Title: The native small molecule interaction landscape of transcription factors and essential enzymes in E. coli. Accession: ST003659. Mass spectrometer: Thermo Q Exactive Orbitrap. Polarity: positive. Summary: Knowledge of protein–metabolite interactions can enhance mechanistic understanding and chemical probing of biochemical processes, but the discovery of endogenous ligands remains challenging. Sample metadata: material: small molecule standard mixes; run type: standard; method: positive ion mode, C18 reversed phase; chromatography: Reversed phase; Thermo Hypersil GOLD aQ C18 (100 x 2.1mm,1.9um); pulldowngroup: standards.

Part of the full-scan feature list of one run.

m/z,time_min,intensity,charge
163.112,3.83,2.5e4,-
337.201,3.83,2.3e4,-
280.889,3.83,2.1e4,-
351.179,3.83,2.0e4,-
383.205,3.83,2.0e4,-
199.133,3.83,1.9e4,-
441.211,3.83,1.7e4,-
203.143,3.83,1.7e4,-
194.961,3.83,1.4e4,-
305.136,3.85,2.4e5,1
283.154,3.85,1.4e5,-
300.181,3.85,7.1e4,-
291.090,3.85,5.5e4,-
251.128,3.85,4.9e4,-
383.079,3.85,4.6e4,-
284.186,3.85,4.2e4,-
181.086,3.85,3.7e4,-
199.097,3.85,3.1e4,-
525.005,3.85,1.5e4,-
245.079,3.87,2.1e5,-
323.022,3.87,1.5e5,-
247.087,3.87,1.4e5,-
308.201,3.87,1.1e5,-
223.097,3.87,6.4e4,-
181.050,3.87,3.4e4,-
289.142,3.87,2.3e4,-
238.152,3.87,2.1e4,-
178.123,3.87,1.7e4,-
287.095,3.87,1.5e4,-
307.097,3.88,5.8e4,-
295.063,3.88,5.2e4,-
226.952,3.88,4.1e4,-
233.118,3.88,3.9e4,-
294.090,3.88,3.5e4,-
238.063,3.88,2.9e4,-
369.190,3.88,1.6e4,-
367.174,3.88,1.6e4,-
389.163,3.90,1.7e5,1
323.059,3.90,1.7e5,-
278.191,3.90,1.6e5,-
356.280,3.90,1.2e5,1
338.197,3.90,8.5e4,-
251.118,3.90,7.6e4,-
310.142,3.90,4.7e4,-
343.152,3.90,3.7e4,-
240.160,3.90,3.6e4,-
357.100,3.90,2.6e4,-
201.047,3.90,2.4e4,-
341.105,3.90,2.4e4,-
241.180,3.90,2.4e4,-
209.097,3.90,2.0e4,-
285.170,3.90,1.7e4,-
268.155,3.92,2.4e5,1
352.043,3.92,1.5e5,1
255.102,3.92,9.8e4,-
244.191,3.92,6.6e4,-
266.173,3.92,5.8e4,-
422.219,3.92,5.0e4,-
638.303,3.92,4.0e4,-
273.110,3.92,4.0e4,-
379.211,3.92,1.9e4,-
381.227,3.92,1.7e4,-
243.123,3.92,1.6e4,-
448.255,3.92,1.6e4,-
223.981,3.92,1.5e4,-
270.280,3.92,1.5e4,-
358.238,3.94,1.6e5,1
195.102,3.94,1.2e5,-
180.136,3.94,7.5e4,-
277.141,3.94,6.3e4,-
272.186,3.94,3.3e4,-
379.121,3.94,3.0e4,-
355.085,3.94,2.2e4,-
362.217,3.94,2.1e4,-
243.138,3.94,1.7e4,-
265.107,3.94,1.6e4,-
325.202,3.96,1.3e5,1
289.180,3.96,1.3e5,1
347.184,3.96,9.6e4,-
228.196,3.96,8.2e4,-
193.159,3.96,3.6e4,-
175.148,3.96,2.1e4,-
403.212,3.96,1.7e4,-
409.221,3.96,1.7e4,-
295.117,3.96,1.6e4,-
205.159,3.96,1.5e4,-
297.207,3.96,1.3e4,-
290.160,3.96,1.3e4,-
417.153,3.98,1.7e5,-
415.234,3.98,1.1e5,-
449.090,3.98,7.3e4,-
279.093,3.98,6.1e4,-
395.171,3.98,6.0e4,-
412.197,3.98,5.3e4,-
271.064,3.98,4.5e4,-
455.226,3.98,4.0e4,-
342.189,3.98,3.3e4,-
397.223,3.98,2.5e4,-
257.175,3.98,2.2e4,-
383.153,3.98,2.2e4,-
